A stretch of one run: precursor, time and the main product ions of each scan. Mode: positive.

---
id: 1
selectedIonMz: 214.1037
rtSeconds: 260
ms2:
- mz: 204.2360
  intensity: 100
- mz: 151.1142
  intensity: 63
- mz: 160.1233
  intensity: 47
- mz: 103.8857
  intensity: 35
- mz: 209.9222
  intensity: 8

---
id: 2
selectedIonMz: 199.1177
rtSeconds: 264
ms2:
- mz: 125.0957
  intensity: 100
- mz: 135.0841
  intensity: 47
- mz: 153.0997
  intensity: 37
- mz: 97.1151
  intensity: 36
- mz: 116.9826
  intensity: 34
- mz: 129.1438
  intensity: 34
- mz: 138.1383
  intensity: 32
- mz: 107.0865
  intensity: 28
- mz: 126.1041
  intensity: 27
- mz: 172.1419
  intensity: 22
- mz: 145.9387
  intensity: 10

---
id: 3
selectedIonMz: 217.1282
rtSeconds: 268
ms2:
- mz: 177.0856
  intensity: 100
- mz: 199.1333
  intensity: 66
- mz: 107.0885
  intensity: 30
- mz: 163.1061
  intensity: 28
- mz: 179.0725
  intensity: 26
- mz: 155.1037
  intensity: 26
- mz: 194.1139
  intensity: 25
- mz: 125.1092
  intensity: 23
- mz: 153.0952
  intensity: 23
- mz: 171.1431
  intensity: 23
- mz: 154.1015
  intensity: 21
- mz: 171.0754
  intensity: 20
- mz: 174.9760
  intensity: 19
- mz: 97.1052
  intensity: 18
- mz: 105.0756
  intensity: 18
- mz: 157.0256
  intensity: 18
- mz: 140.9617
  intensity: 17
- mz: 172.1443
  intensity: 17

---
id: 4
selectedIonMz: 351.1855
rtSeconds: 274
ms2:
- mz: 349.1607
  intensity: 100
- mz: 306.1600
  intensity: 86
- mz: 134.0890
  intensity: 82
- mz: 99.0447
  intensity: 79
- mz: 349.2050
  intensity: 76
- mz: 161.0969
  intensity: 71
- mz: 224.1060
  intensity: 71
- mz: 278.1046
  intensity: 71
- mz: 307.1847
  intensity: 69
- mz: 191.1254
  intensity: 68
- mz: 241.2246
  intensity: 68
- mz: 344.1450
  intensity: 68
- mz: 147.0492
  intensity: 65
- mz: 335.1698
  intensity: 64
- mz: 261.3004
  intensity: 63
- mz: 110.1061
  intensity: 61
- mz: 224.1269
  intensity: 61
- mz: 293.1663
  intensity: 61

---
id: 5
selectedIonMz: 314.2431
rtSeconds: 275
ms2:
- mz: 278.2488
  intensity: 100
- mz: 279.2488
  intensity: 26
- mz: 248.2394
  intensity: 25
- mz: 108.0959
  intensity: 15
- mz: 296.2621
  intensity: 13
- mz: 269.1339
  intensity: 12
- mz: 223.0621
  intensity: 12
- mz: 280.2540
  intensity: 12
- mz: 276.2173
  intensity: 11
- mz: 230.1284
  intensity: 11
- mz: 133.1113
  intensity: 10
- mz: 223.1328
  intensity: 10
- mz: 96.1135
  intensity: 10
- mz: 296.2883
  intensity: 10
- mz: 217.1943
  intensity: 10
- mz: 149.1320
  intensity: 10
- mz: 201.1673
  intensity: 10
- mz: 231.1800
  intensity: 10

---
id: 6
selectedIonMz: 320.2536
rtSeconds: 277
ms2:
- mz: 302.2662
  intensity: 100
- mz: 284.2605
  intensity: 32
- mz: 303.2702
  intensity: 32
- mz: 265.2335
  intensity: 30
- mz: 302.3206
  intensity: 29
- mz: 161.0590
  intensity: 28
- mz: 278.1046
  intensity: 27
- mz: 244.9886
  intensity: 26
- mz: 248.7598
  intensity: 26
- mz: 102.0580
  intensity: 24
- mz: 266.2530
  intensity: 24
- mz: 224.2431
  intensity: 23
- mz: 124.0564
  intensity: 21
- mz: 237.2196
  intensity: 21
- mz: 108.0794
  intensity: 20
- mz: 138.8831
  intensity: 20
- mz: 263.1251
  intensity: 20
- mz: 223.1358
  intensity: 19

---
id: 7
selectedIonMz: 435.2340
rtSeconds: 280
ms2:
- mz: 433.2492
  intensity: 100
- mz: 433.2133
  intensity: 50
- mz: 429.3010
  intensity: 48
- mz: 221.1295
  intensity: 47
- mz: 229.1273
  intensity: 47
- mz: 381.1812
  intensity: 46
- mz: 140.1526
  intensity: 42
- mz: 199.0053
  intensity: 42
- mz: 310.2130
  intensity: 42
- mz: 98.1101
  intensity: 40
- mz: 226.8974
  intensity: 40
- mz: 261.0464
  intensity: 40
- mz: 177.1177
  intensity: 39
- mz: 293.1451
  intensity: 37
- mz: 139.1155
  intensity: 35
- mz: 341.1316
  intensity: 35
- mz: 389.0353
  intensity: 35
- mz: 423.4081
  intensity: 35

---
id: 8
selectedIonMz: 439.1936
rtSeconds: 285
ms2:
- mz: 437.2581
  intensity: 100
- mz: 437.2153
  intensity: 86
- mz: 437.3161
  intensity: 86
- mz: 411.2442
  intensity: 68
- mz: 366.1895
  intensity: 59
- mz: 403.2558
  intensity: 59
- mz: 253.0475
  intensity: 58
- mz: 420.1917
  intensity: 55
- mz: 217.2094
  intensity: 54
- mz: 396.1535
  intensity: 53
- mz: 175.1186
  intensity: 52
- mz: 247.1337
  intensity: 52
- mz: 217.0803
  intensity: 51
- mz: 420.2362
  intensity: 51
- mz: 399.2930
  intensity: 49
- mz: 423.2857
  intensity: 48
- mz: 401.2680
  intensity: 47
- mz: 325.1750
  intensity: 46

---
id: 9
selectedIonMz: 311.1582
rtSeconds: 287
ms2:
- mz: 309.2009
  intensity: 100
- mz: 161.0945
  intensity: 91
- mz: 309.1708
  intensity: 91
- mz: 259.1591
  intensity: 84
- mz: 293.0976
  intensity: 83
- mz: 175.1158
  intensity: 75
- mz: 268.1491
  intensity: 74
- mz: 293.2168
  intensity: 74
- mz: 203.0235
  intensity: 72
- mz: 247.0804
  intensity: 71
- mz: 191.1448
  intensity: 67
- mz: 281.0632
  intensity: 67
- mz: 290.1204
  intensity: 67
- mz: 151.1195
  intensity: 65
- mz: 295.1591
  intensity: 62
- mz: 180.0754
  intensity: 61
- mz: 193.1311
  intensity: 59
- mz: 251.1072
  intensity: 59

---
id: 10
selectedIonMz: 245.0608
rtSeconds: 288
ms2:
- mz: 106.0388
  intensity: 100
- mz: 162.1165
  intensity: 85
- mz: 121.1017
  intensity: 75
- mz: 243.0984
  intensity: 70
- mz: 185.0771
  intensity: 69
- mz: 243.2338
  intensity: 67
- mz: 224.1091
  intensity: 66
- mz: 226.1247
  intensity: 64
- mz: 199.0784
  intensity: 63
- mz: 102.8679
  intensity: 61
- mz: 205.1216
  intensity: 57
- mz: 205.0247
  intensity: 55
- mz: 215.0732
  intensity: 51
- mz: 156.9485
  intensity: 49
- mz: 159.0699
  intensity: 43
- mz: 182.9766
  intensity: 43
- mz: 175.0763
  intensity: 37
- mz: 132.9645
  intensity: 31

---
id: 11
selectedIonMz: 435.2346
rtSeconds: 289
ms2:
- mz: 433.2475
  intensity: 100
- mz: 225.1203
  intensity: 48
- mz: 133.0816
  intensity: 47
- mz: 208.1570
  intensity: 44
- mz: 221.1396
  intensity: 44
- mz: 155.1014
  intensity: 44
- mz: 279.8367
  intensity: 43
- mz: 406.2625
  intensity: 40
- mz: 309.1869
  intensity: 39
- mz: 265.0717
  intensity: 38
- mz: 308.9489
  intensity: 38
- mz: 275.1390
  intensity: 35
- mz: 387.6823
  intensity: 35
- mz: 198.0576
  intensity: 35
- mz: 319.0667
  intensity: 35
- mz: 160.1309
  intensity: 34
- mz: 203.0206
  intensity: 34
- mz: 210.2266
  intensity: 34

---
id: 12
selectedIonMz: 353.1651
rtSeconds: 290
ms2:
- mz: 351.2124
  intensity: 100
- mz: 334.2307
  intensity: 55
- mz: 334.9989
  intensity: 43
- mz: 151.0780
  intensity: 39
- mz: 151.0559
  intensity: 34
- mz: 197.0646
  intensity: 32
- mz: 192.0402
  intensity: 31
- mz: 324.3607
  intensity: 30
- mz: 335.2334
  intensity: 30
- mz: 123.1162
  intensity: 29
- mz: 182.9955
  intensity: 28
- mz: 305.1513
  intensity: 28
- mz: 135.1213
  intensity: 28
- mz: 244.0832
  intensity: 27
- mz: 157.1007
  intensity: 26
- mz: 351.1765
  intensity: 26
- mz: 173.1357
  intensity: 25
- mz: 177.1629
  intensity: 24

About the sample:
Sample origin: Homo sapiens
Instrument: maXis
Sample: material: skin swab; method: electrospray ionization (positive), C18 reverse phase, maXis Impact; extract: ethanol-water (1:1); clinical group: healthy
Title: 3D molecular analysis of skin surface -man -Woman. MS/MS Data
